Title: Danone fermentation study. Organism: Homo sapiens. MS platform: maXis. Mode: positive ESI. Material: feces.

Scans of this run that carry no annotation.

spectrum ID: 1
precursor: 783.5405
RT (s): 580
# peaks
783.5390; I=1000
226.9498; I=83
781.5254; I=67
781.8714; I=47
158.9634; I=40
186.1216; I=38
233.1774; I=38
763.5398; I=37
780.5154; I=37
779.4994; I=36
762.5033; I=34
764.8530; I=34
781.9168; I=33
765.2025; I=33
496.8443; I=29
719.8939; I=28
675.4445; I=27
81.0310; I=27
583.9143; I=27
770.5592; I=27
389.2561; I=26
216.9259; I=25
778.8386; I=24
781.9885; I=24
157.1184; I=22
427.2976; I=22

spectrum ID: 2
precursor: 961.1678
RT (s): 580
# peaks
961.1678; I=1000
931.1188; I=380
930.6205; I=327
931.6252; I=237
959.6534; I=232
932.1407; I=102
226.9478; I=82
957.9825; I=68
958.1833; I=67
907.6239; I=63
957.6655; I=56
958.6764; I=56
959.1831; I=54
958.3543; I=53
420.8798; I=50
430.9100; I=47
362.9195; I=45
959.3423; I=40
216.9201; I=38
874.0848; I=38
932.0471; I=37
932.6295; I=34
561.3552; I=33
873.0934; I=33
486.9635; I=31
957.3347; I=31
352.9032; I=31
389.2372; I=31

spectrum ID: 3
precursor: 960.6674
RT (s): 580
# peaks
960.6639; I=1000
931.1213; I=239
930.6147; I=223
226.9496; I=105
931.6152; I=74
932.1111; I=62
958.6805; I=44
958.1874; I=43
959.1183; I=43
937.1317; I=38
932.6470; I=35
957.6469; I=34
932.1752; I=32
908.1258; I=30
873.0858; I=29
220.1934; I=26
245.0073; I=24
158.9658; I=24
87.0431; I=23
947.1363; I=22
320.8604; I=21
737.4935; I=21
907.6174; I=21
937.6607; I=21
874.0884; I=20
878.6086; I=19
958.5762; I=19
701.2302; I=19

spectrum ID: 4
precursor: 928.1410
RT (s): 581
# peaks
908.1202; I=1000
928.1429; I=790
907.6136; I=687
87.0434; I=329
908.6209; I=323
909.1185; I=228
924.6124; I=175
226.9463; I=161
878.6014; I=145
879.5993; I=127
313.1940; I=125
319.2098; I=121
885.1018; I=115
624.8730; I=111
849.5752; I=107
885.6166; I=105
320.8578; I=99
587.5613; I=99
926.2794; I=99
233.1761; I=93
507.8666; I=91
418.2563; I=89
879.1002; I=89
896.1566; I=89
909.6069; I=87
915.3535; I=87
480.3108; I=85
175.1346; I=83

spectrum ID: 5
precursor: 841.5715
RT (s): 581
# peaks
841.5825; I=1000
226.9496; I=168
783.8599; I=53
837.0699; I=40
430.9066; I=40
200.9555; I=39
839.9318; I=36
409.2667; I=28
531.4810; I=28
566.8834; I=28
839.9973; I=27
158.9637; I=26
737.5079; I=26
783.5390; I=25
820.5426; I=25
703.8585; I=24
402.9490; I=23
525.3558; I=22
362.9240; I=22
467.8074; I=20
634.8722; I=20
87.0452; I=18
768.5238; I=18
531.4507; I=18
821.0496; I=18
294.9437; I=18
305.8730; I=18
430.8424; I=18

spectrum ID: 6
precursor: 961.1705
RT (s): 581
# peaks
961.1670; I=1000
930.6135; I=211
959.6599; I=159
931.1255; I=142
226.9527; I=100
931.6257; I=83
957.6694; I=51
958.6813; I=48
958.2003; I=35
958.3307; I=33
930.9500; I=28
158.9659; I=27
958.9823; I=25
959.1418; I=23
957.3257; I=22
233.1722; I=21
932.1289; I=21
933.1435; I=17
907.6075; I=17
420.8912; I=16
456.8338; I=15
216.9200; I=15
938.6495; I=14
181.9483; I=14
936.6672; I=14
320.8640; I=13
873.1014; I=13
932.6438; I=13

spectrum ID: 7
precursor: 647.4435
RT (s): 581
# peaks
647.4362; I=1000
337.1053; I=432
628.4108; I=135
81.0283; I=92
438.2881; I=87
621.4247; I=84
563.3820; I=83
447.8980; I=70
525.8535; I=68
184.8909; I=67
99.0798; I=64
325.2289; I=61
380.2461; I=61
429.2800; I=61
580.2937; I=61
585.3160; I=60
641.0168; I=60
266.8507; I=58

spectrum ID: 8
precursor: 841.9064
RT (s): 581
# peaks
841.9171; I=1000
226.9513; I=84
840.2786; I=57
795.5448; I=44
839.9384; I=37
158.9638; I=30
430.9097; I=29
566.8828; I=28
784.2028; I=26
783.5270; I=25
362.9250; I=22
498.9077; I=18
363.9131; I=18
783.8704; I=18
737.4955; I=17
87.0472; I=14
516.8404; I=14
670.4622; I=14
467.8153; I=14
554.3654; I=14
839.5722; I=13
840.3747; I=13
387.2479; I=13
496.8511; I=13
525.3527; I=12
612.4165; I=12
447.2941; I=12
802.5273; I=12

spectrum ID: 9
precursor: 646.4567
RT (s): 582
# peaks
337.1031; I=1000
117.0888; I=280
644.6831; I=208
81.0300; I=193
643.3867; I=186
525.3500; I=182
233.1828; I=178
603.4065; I=178
447.2877; I=170
226.9586; I=167
383.2661; I=167
584.5236; I=155
643.1605; I=155
646.4520; I=151
621.4180; I=148

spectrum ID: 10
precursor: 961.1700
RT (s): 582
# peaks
961.1697; I=1000
930.6266; I=119
959.6509; I=115
226.9510; I=76
958.6932; I=63
931.1168; I=62
931.6227; I=54
958.1831; I=39
362.9283; I=38
957.6461; I=27
959.1893; I=25
958.3375; I=21
932.1507; I=21
175.1299; I=20
957.9969; I=20
959.1424; I=19
216.9245; I=17
737.5122; I=17
87.0460; I=16
959.5283; I=16
938.6581; I=15
959.0753; I=15
957.3166; I=14
957.8244; I=14
958.2783; I=14
422.8815; I=14
523.8904; I=14
949.6897; I=13

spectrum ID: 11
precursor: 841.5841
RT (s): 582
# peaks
841.5824; I=1000
226.9487; I=103
158.9614; I=50
839.9354; I=46
783.5421; I=45
566.8916; I=35
505.3410; I=29
430.9157; I=28
837.5704; I=27
839.8864; I=21
702.8634; I=21
784.2146; I=21
737.4969; I=20
563.3973; I=19
583.3896; I=19
362.9305; I=18
467.3051; I=18
783.2054; I=17
783.8766; I=17
227.9565; I=16
782.8710; I=14
634.8711; I=14
531.4915; I=14
525.3468; I=13
497.3323; I=13
561.3635; I=13
641.9241; I=13
294.9433; I=13

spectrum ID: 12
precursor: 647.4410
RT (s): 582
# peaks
647.4386; I=1000
337.1033; I=568
226.9503; I=128
215.1486; I=83
247.8279; I=80
496.8465; I=76
101.0995; I=67
117.0890; I=66
626.4340; I=63
640.4617; I=63
186.1186; I=60
628.7304; I=60
614.1747; I=58
175.1319; I=56

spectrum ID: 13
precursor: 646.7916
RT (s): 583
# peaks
337.1029; I=1000
117.0918; I=743
247.8279; I=543
267.1725; I=519
158.9669; I=395
226.9499; I=367
175.1309; I=348
496.8275; I=338
563.3857; I=333
325.2225; I=314
338.1075; I=314
409.2692; I=314
305.8749; I=291
371.2328; I=291
607.2356; I=291
621.4143; I=291
628.4152; I=281
644.4348; I=262

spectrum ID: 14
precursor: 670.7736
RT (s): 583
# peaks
648.1111; I=1000
648.4428; I=759
648.7774; I=469
226.9497; I=320
649.1121; I=230
362.9221; I=184
649.4423; I=183
227.9540; I=138
667.1087; I=138
647.4437; I=108
667.7911; I=106
363.9381; I=97
283.2615; I=72
637.4327; I=68
647.7722; I=68
597.6071; I=66
668.4132; I=66
90.9771; I=61
333.1869; I=60
432.9430; I=60
604.3840; I=60
616.7623; I=60
667.4448; I=60
265.9539; I=57
161.0232; I=51
667.6722; I=51
301.0088; I=49
648.8357; I=49

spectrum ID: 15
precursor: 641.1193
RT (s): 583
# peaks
638.4324; I=1000
638.0954; I=997
638.7639; I=760
637.6929; I=578
247.8264; I=416
637.4407; I=410
639.4283; I=370
639.0907; I=358
637.9343; I=315
81.0309; I=263
638.1936; I=223
637.2065; I=220
467.3062; I=211
621.4399; I=205
215.1427; I=176
226.9548; I=165
233.1753; I=153
325.2155; I=153
505.3401; I=153
87.0458; I=150
429.2883; I=145
639.5222; I=145
177.1149; I=142
248.1640; I=142
563.3713; I=142
99.0810; I=136
622.4347; I=133
158.9640; I=124

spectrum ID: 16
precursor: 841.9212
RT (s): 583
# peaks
841.9188; I=1000
226.9517; I=88
839.9340; I=50
840.2657; I=39
362.9258; I=37
784.2145; I=34
430.9144; I=22
566.8720; I=22
783.5372; I=20
705.6261; I=20
583.3892; I=20
117.0867; I=19
702.8592; I=16
783.8951; I=16
554.3808; I=16
345.2219; I=15
737.5019; I=13
815.7587; I=13
158.9632; I=12
554.8969; I=12
783.8039; I=11
371.2429; I=11
410.7573; I=11
525.3616; I=11
467.3164; I=11
704.6115; I=11

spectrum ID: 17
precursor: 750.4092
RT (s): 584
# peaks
709.3823; I=1000
711.3810; I=520
710.3844; I=414
226.9516; I=152
712.3819; I=150
748.4960; I=86
747.4763; I=80
695.3416; I=65
693.3527; I=60
713.3829; I=46

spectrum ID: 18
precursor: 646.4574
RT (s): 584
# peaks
305.8741; I=1000
117.0902; I=950
337.1113; I=706
646.4641; I=569
628.0727; I=556
267.1772; I=525
505.3347; I=475
244.1609; I=462
215.1415; I=406
186.1228; I=394
82.0328; I=381
247.8351; I=369
306.2052; I=356
267.8595; I=350
389.2498; I=325
325.2363; I=319
363.9159; I=319
226.9474; I=312
619.3981; I=306

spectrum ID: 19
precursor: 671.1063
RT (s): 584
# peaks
648.1046; I=1000
648.4398; I=921
669.4360; I=773
648.7740; I=701
226.9502; I=309
649.1083; I=289
649.4449; I=166
158.9669; I=150
362.9279; I=131
648.2889; I=97
647.7759; I=92
649.0563; I=86
243.9411; I=76
667.7886; I=71
186.8978; I=69
283.2645; I=67
129.9846; I=62
365.1441; I=62
430.9204; I=62
668.1160; I=61
640.6861; I=59
370.9832; I=57
649.6564; I=57
647.7230; I=55
654.5540; I=54
227.9532; I=52
300.9442; I=52
304.9950; I=52

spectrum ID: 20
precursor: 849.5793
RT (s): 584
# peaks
849.5822; I=1000
226.9499; I=473
827.0936; I=292
184.8874; I=268
846.5879; I=238
216.9259; I=222
847.5598; I=215
814.5280; I=195
815.5441; I=178
90.9774; I=171
815.0406; I=168
846.0536; I=164
382.9689; I=144
177.1266; I=141
601.3904; I=141
847.0973; I=138
675.9779; I=124
826.5801; I=117
316.0270; I=114
846.1139; I=114
175.1374; I=107
845.3781; I=107
847.6371; I=107
106.9626; I=104
626.9760; I=104
832.4742; I=104
390.8667; I=101
840.8345; I=101

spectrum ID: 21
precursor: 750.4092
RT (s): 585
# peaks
709.3812; I=1000
711.3831; I=402
710.3836; I=371
712.3856; I=148
226.9499; I=98
747.4838; I=90
694.3585; I=77
693.3503; I=76
387.2018; I=55
158.9635; I=49
748.4990; I=48
447.9024; I=44
695.3532; I=42

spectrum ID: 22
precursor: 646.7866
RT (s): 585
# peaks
337.1075; I=1000
325.2172; I=786
226.9501; I=743
429.2766; I=707
302.2097; I=693
389.2524; I=686
273.1864; I=657
244.1658; I=600
247.8382; I=521
248.1648; I=507
506.3390; I=507
622.4258; I=507
117.0887; I=486
438.2867; I=486
467.8110; I=471

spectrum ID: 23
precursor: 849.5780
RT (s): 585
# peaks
849.5755; I=1000
158.9672; I=158
226.9533; I=128
827.5769; I=116
827.0642; I=98
847.1058; I=92
826.5712; I=83
816.0552; I=70
838.8349; I=65
847.0831; I=64
847.2563; I=63
828.0798; I=57
846.0880; I=53
837.6802; I=52
835.9252; I=50
847.6931; I=50
805.5360; I=48
420.8868; I=47
845.6100; I=45
489.0517; I=43
846.5868; I=43
846.9109; I=41
498.8947; I=40
847.5016; I=38
214.1330; I=37
412.8994; I=37
430.9058; I=37
526.7674; I=36

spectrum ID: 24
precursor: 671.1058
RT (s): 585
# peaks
648.1072; I=1000
648.4415; I=790
648.7780; I=461
669.4318; I=438
226.9504; I=331
649.1075; I=224
668.1334; I=100
667.4555; I=93
90.9761; I=90
667.7985; I=90
158.9648; I=88
647.4363; I=86
649.7941; I=73
647.7753; I=69
668.4441; I=69
648.3400; I=61
362.9278; I=59
200.9499; I=58
430.9145; I=58
623.1562; I=49
669.5907; I=42

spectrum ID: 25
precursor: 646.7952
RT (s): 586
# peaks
337.1070; I=1000
305.8719; I=518
380.7561; I=447
226.9518; I=438
505.3295; I=406
408.2498; I=366
267.1734; I=308
255.1532; I=303
273.1840; I=290
157.1019; I=286
447.2972; I=286
157.1244; I=277
409.7670; I=263
628.7283; I=263
244.1674; I=259
409.2668; I=254

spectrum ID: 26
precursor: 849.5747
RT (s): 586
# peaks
849.5731; I=1000
226.9523; I=143
826.5702; I=86
827.5782; I=84
845.6148; I=81
847.5874; I=69
158.9622; I=66
827.0822; I=62
847.6542; I=61
362.9285; I=59
805.5275; I=52
845.5073; I=52
815.5245; I=42
814.5533; I=41
847.2589; I=41
99.0743; I=38
233.1697; I=38
847.5269; I=36
371.2313; I=35
421.3088; I=35
748.0189; I=34
815.0336; I=34
243.9408; I=32
670.9495; I=32
448.9024; I=31
747.4742; I=31
847.1220; I=31
203.1065; I=30

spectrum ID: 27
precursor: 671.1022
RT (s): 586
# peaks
648.4395; I=1000
648.1096; I=759
648.7800; I=490
669.4324; I=452
649.1234; I=351
226.9530; I=294
667.7825; I=257
362.9252; I=226
158.9642; I=141
649.4523; I=126
667.4339; I=125
668.1345; I=107
649.7698; I=98
646.4250; I=91
90.9792; I=83
648.8407; I=74
647.4408; I=73
668.6396; I=68
668.4373; I=62
430.9092; I=61
646.7577; I=56
234.9495; I=52
648.3401; I=51
648.5121; I=49
667.9635; I=49
240.9257; I=48
197.9787; I=46
305.8535; I=45

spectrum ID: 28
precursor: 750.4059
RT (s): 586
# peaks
709.3798; I=1000
710.3828; I=526
711.3790; I=452
712.3838; I=142
226.9491; I=92
693.3452; I=83
331.1486; I=42

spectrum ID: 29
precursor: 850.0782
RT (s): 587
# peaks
850.0795; I=1000
226.9488; I=280
847.1016; I=151
847.5774; I=123
805.5309; I=94
243.9393; I=87
827.0791; I=87
826.5662; I=80
839.5847; I=80
814.5458; I=78
827.5853; I=68
311.9271; I=65
81.0300; I=62
797.5540; I=61
827.6277; I=57
846.6053; I=54
780.2760; I=52
139.0696; I=51
568.0471; I=50
846.5585; I=48
616.0881; I=46
634.9081; I=45
775.8281; I=45
99.0826; I=44
226.9191; I=44
322.4006; I=42
320.7429; I=41
806.5815; I=41

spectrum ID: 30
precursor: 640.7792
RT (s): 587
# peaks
637.1884; I=1000
637.6839; I=829
637.4373; I=528
638.4313; I=522
638.0845; I=250
637.9395; I=228
638.1852; I=228
267.1795; I=209
636.9340; I=194
286.8591; I=163
409.2653; I=157
247.8249; I=148
226.9464; I=140
389.2550; I=134
438.2887; I=129
438.7867; I=125
447.2801; I=119
634.7782; I=119
133.0824; I=117
81.0301; I=115
496.8399; I=115
638.5466; I=113
570.9540; I=109
175.1313; I=106
639.0900; I=100
453.2509; I=96
197.1096; I=94
306.2023; I=94

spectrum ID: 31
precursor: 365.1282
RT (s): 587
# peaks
226.9502; I=1000
90.9766; I=880
158.9607; I=535
363.2436; I=154
184.8995; I=104
228.9595; I=88
227.9527; I=77
184.8766; I=68
83.0490; I=57
363.1811; I=57
260.7823; I=54
105.0325; I=52
108.9863; I=50
262.3046; I=50
229.7839; I=48
324.9960; I=41

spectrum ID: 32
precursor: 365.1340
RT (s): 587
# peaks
365.1347; I=1000
226.9523; I=175
90.9766; I=141
158.9630; I=136
363.2413; I=25
162.9944; I=18
184.8872; I=12
227.9417; I=9
159.9669; I=9
252.8670; I=7

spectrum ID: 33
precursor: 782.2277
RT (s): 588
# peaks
779.5217; I=1000
226.9506; I=783
158.9627; I=478
496.3318; I=465
255.1581; I=365
780.5184; I=361
563.3792; I=304
583.8981; I=287
719.4973; I=261
467.8087; I=257
267.1760; I=235
779.3282; I=222
430.9012; I=217
86.1230; I=204
447.2957; I=200
279.1823; I=196
737.4771; I=196
87.0418; I=191
117.0885; I=191
371.2314; I=187
779.0007; I=187

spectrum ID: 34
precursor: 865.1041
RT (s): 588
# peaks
865.1020; I=1000
841.9175; I=981
841.5779; I=674
226.9492; I=579
861.2515; I=373
842.2458; I=350
860.9310; I=324
863.5728; I=239
158.9637; I=224
842.5845; I=219
842.9149; I=216
861.5868; I=177
362.9243; I=174
862.2642; I=166
861.3099; I=117
842.3027; I=115
861.9206; I=102
853.1567; I=94
399.2472; I=85
862.6085; I=84
783.8784; I=80
216.9215; I=79
843.2592; I=79
861.6771; I=77
842.0226; I=75
511.4534; I=74
785.4907; I=72
846.2492; I=72

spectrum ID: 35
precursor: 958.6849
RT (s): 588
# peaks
226.9507; I=1000
937.1349; I=905
958.6802; I=819
936.6456; I=784
937.6414; I=521
957.1673; I=479
87.0451; I=381
362.9186; I=241
158.9652; I=206
331.2061; I=203
563.3698; I=197
258.1671; I=187
784.5555; I=175
242.9273; I=168
677.4442; I=168
456.8344; I=165
931.1281; I=156
909.6017; I=149
941.9825; I=146
226.1188; I=143
624.8557; I=140
952.8609; I=140
186.0997; I=133
823.5327; I=133
953.3406; I=133
844.0244; I=130
564.3881; I=127

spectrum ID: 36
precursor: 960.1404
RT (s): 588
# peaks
960.1423; I=1000
957.6677; I=105
958.1823; I=90
957.1630; I=89
937.1414; I=72
937.6381; I=65
936.6386; I=46
958.3392; I=29
226.9482; I=24
87.0452; I=21
158.9632; I=20
938.1596; I=19
957.2737; I=16
908.0995; I=14
680.4597; I=13
914.1558; I=12
362.9251; I=12
389.2585; I=12
385.2404; I=11
679.4614; I=11
931.1280; I=11
937.8307; I=11
957.9863; I=11
930.6135; I=11
894.4642; I=10
894.8558; I=10
621.4410; I=10
958.5859; I=10

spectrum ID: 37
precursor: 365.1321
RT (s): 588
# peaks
365.1354; I=1000
226.9507; I=225
90.9766; I=193
158.9648; I=123
363.2397; I=50
230.9808; I=14
123.0427; I=14
162.9964; I=12
273.2267; I=11
108.9837; I=11
322.9910; I=11
320.8753; I=9

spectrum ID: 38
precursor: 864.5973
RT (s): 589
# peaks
864.5974; I=1000
841.5813; I=837
841.9156; I=758
226.9515; I=637
860.9180; I=565
842.2453; I=410
860.5873; I=273
861.2458; I=256
861.5944; I=230
842.5859; I=218
861.9291; I=189
842.9261; I=162
860.2295; I=143
862.2405; I=134
158.9625; I=131
860.2697; I=117
216.9205; I=114
843.5524; I=102
352.8949; I=93
362.9222; I=82
556.8535; I=79
862.6263; I=78
840.8973; I=76
783.8619; I=73
226.8725; I=69
837.5153; I=67
430.9179; I=66
841.2293; I=66

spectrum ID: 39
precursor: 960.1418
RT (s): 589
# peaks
960.1400; I=1000
957.1613; I=76
937.1354; I=75
226.9492; I=67
958.1812; I=65
936.6336; I=61
957.6687; I=58
937.6403; I=42
958.3344; I=29
957.9775; I=19
87.0436; I=17
90.9767; I=15
937.0465; I=14
931.1108; I=14
873.5786; I=14
938.9832; I=14
956.9664; I=13
203.1308; I=12
938.1375; I=12
186.1190; I=12
447.2906; I=12
603.3922; I=11
938.6458; I=10
952.6656; I=10
117.0895; I=10
621.4271; I=10
589.3623; I=9
958.3992; I=9

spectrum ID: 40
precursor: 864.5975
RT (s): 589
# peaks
864.5982; I=1000
841.9119; I=635
226.9515; I=591
860.9160; I=434
861.2509; I=367
841.5764; I=364
842.2391; I=305
860.5851; I=242
861.5956; I=234
842.9223; I=230
158.9653; I=129
320.8615; I=125
362.9179; I=125
200.9524; I=119
860.8498; I=109
842.5734; I=108
842.1823; I=74
861.5221; I=73
860.4554; I=71
420.8815; I=70
435.8382; I=66
252.8772; I=64
317.9232; I=64
252.8599; I=63
860.2498; I=63
836.3732; I=56
530.8416; I=52
294.9435; I=51

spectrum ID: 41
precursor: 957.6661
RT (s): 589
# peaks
937.1370; I=1000
936.6359; I=721
226.9504; I=581
957.6615; I=507
937.6342; I=348
389.2483; I=274
938.1349; I=184
447.2940; I=181
158.9600; I=162
679.4568; I=162
216.9236; I=159
955.6976; I=148
879.0792; I=142
954.7044; I=142
953.3307; I=134
316.7123; I=131
255.1563; I=126
787.8476; I=126
923.1155; I=121
559.8564; I=118
908.0960; I=118
911.6197; I=115

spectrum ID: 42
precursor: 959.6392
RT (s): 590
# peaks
959.6398; I=1000
957.6624; I=105
226.9500; I=59
937.6352; I=58
937.1370; I=53
936.6302; I=47
957.1638; I=40
87.0446; I=21
907.6252; I=15
430.9136; I=14
908.1146; I=14
958.0060; I=14
938.1390; I=13
932.1321; I=10
938.6536; I=9
931.1194; I=9
476.2865; I=9
931.6229; I=9
285.1745; I=8
216.9224; I=8
362.9208; I=8
957.8799; I=8
543.3799; I=8
352.9048; I=8
957.3521; I=8
117.0870; I=7
884.6128; I=7

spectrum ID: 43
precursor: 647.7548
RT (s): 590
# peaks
647.7590; I=1000
337.1079; I=238
302.2067; I=58
389.2576; I=46
642.7626; I=44
429.2774; I=37
186.1214; I=36
99.0814; I=35
226.9553; I=35
621.4097; I=34
438.2826; I=33
553.3508; I=31
87.0420; I=30
505.3284; I=30
487.3184; I=30
619.3632; I=30

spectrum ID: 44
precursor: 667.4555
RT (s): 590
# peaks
667.4575; I=1000
226.9496; I=849
648.1057; I=789
648.4422; I=711
648.7738; I=484
362.9229; I=282
647.4270; I=243
158.9627; I=235
647.7627; I=171
90.9743; I=124
430.9143; I=114
649.1099; I=100
646.4243; I=89
664.4639; I=78
227.9521; I=73
503.3326; I=73
498.8908; I=70
265.9627; I=67
648.8425; I=67
665.7765; I=67
214.1087; I=62
641.9439; I=62
629.9055; I=60
665.1414; I=60
235.0562; I=56
649.4205; I=56
665.1927; I=56
665.3587; I=56

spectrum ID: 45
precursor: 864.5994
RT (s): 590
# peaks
864.5953; I=1000
841.9191; I=569
842.2463; I=523
841.5828; I=493
860.9175; I=408
226.9494; I=377
861.2418; I=334
842.5755; I=275
861.5802; I=263
860.5837; I=238
861.9304; I=208
842.9262; I=120
843.2453; I=84
216.9213; I=82
841.4337; I=78
862.6199; I=73
860.2646; I=72
420.8850; I=71
842.1609; I=71
362.9209; I=70
177.1205; I=58
853.9071; I=56
802.6783; I=49
566.8951; I=48
856.3091; I=48
445.2798; I=47
776.7428; I=46
824.4458; I=46

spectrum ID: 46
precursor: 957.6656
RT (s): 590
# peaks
936.6309; I=1000
937.1346; I=678
937.6351; I=603
957.6700; I=514
87.0442; I=475
226.9502; I=448
938.6428; I=316
938.1304; I=263
907.6345; I=245
430.9092; I=194
936.5573; I=191
952.9846; I=182
909.6099; I=170
117.0902; I=167
216.9263; I=164
703.3437; I=161
158.9635; I=158
621.4282; I=143
170.9192; I=140
227.1508; I=131
931.1263; I=131
88.0497; I=128
316.2130; I=128
879.5946; I=128
908.6158; I=128
937.2490; I=128
515.8828; I=125

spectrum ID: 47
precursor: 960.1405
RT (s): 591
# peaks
960.1405; I=1000
958.1741; I=90
957.6615; I=89
957.1605; I=74
937.1316; I=66
936.6293; I=52
226.9494; I=37
937.6370; I=35
958.3342; I=22
87.0406; I=20
362.9277; I=17
938.1373; I=15
158.9619; I=15
958.0271; I=14
957.0788; I=12
337.1127; I=11
430.9122; I=11
957.5838; I=10
938.9839; I=10
930.6144; I=10
931.1339; I=9
99.0811; I=8
737.5000; I=8
873.0915; I=8
216.9208; I=8
957.9387; I=8
352.8969; I=8
914.8785; I=8

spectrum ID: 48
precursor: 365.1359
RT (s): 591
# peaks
365.1339; I=1000
226.9500; I=260
90.9760; I=210
158.9620; I=142
162.9946; I=14
363.2319; I=14
159.9676; I=12
244.9581; I=12
228.9581; I=11

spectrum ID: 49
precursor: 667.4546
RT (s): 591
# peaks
667.4517; I=1000
226.9505; I=760
362.9229; I=553
648.1066; I=411
158.9641; I=312
648.7799; I=215
430.9061; I=163
648.4479; I=136
647.4073; I=87
294.9339; I=83
90.9750; I=78
363.9411; I=78
663.3968; I=65
495.2748; I=60
438.2829; I=59
498.9008; I=59
582.1025; I=55
227.9561; I=54
642.7479; I=54
226.9023; I=48
335.6948; I=48
665.5826; I=48
525.3408; I=45
298.9744; I=44
554.3812; I=44

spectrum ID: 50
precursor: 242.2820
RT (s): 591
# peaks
242.2834; I=1000
90.9784; I=51
197.1431; I=51
85.1008; I=44
107.9634; I=36
138.1288; I=33
106.9480; I=29
175.0356; I=29
126.1361; I=27

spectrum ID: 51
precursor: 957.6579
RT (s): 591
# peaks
937.1351; I=1000
957.6648; I=903
936.6389; I=783
226.9508; I=683
87.0440; I=417
937.6372; I=326
651.8735; I=246
938.1336; I=240
158.9592; I=217
939.6265; I=189
430.9156; I=169
371.2343; I=163
531.2962; I=151
175.1324; I=149
908.1144; I=134
737.4950; I=131
955.1464; I=131
556.8557; I=123
952.6828; I=123
939.3599; I=120
621.4267; I=114
908.6312; I=114
337.1095; I=111
916.5919; I=109
918.1866; I=106
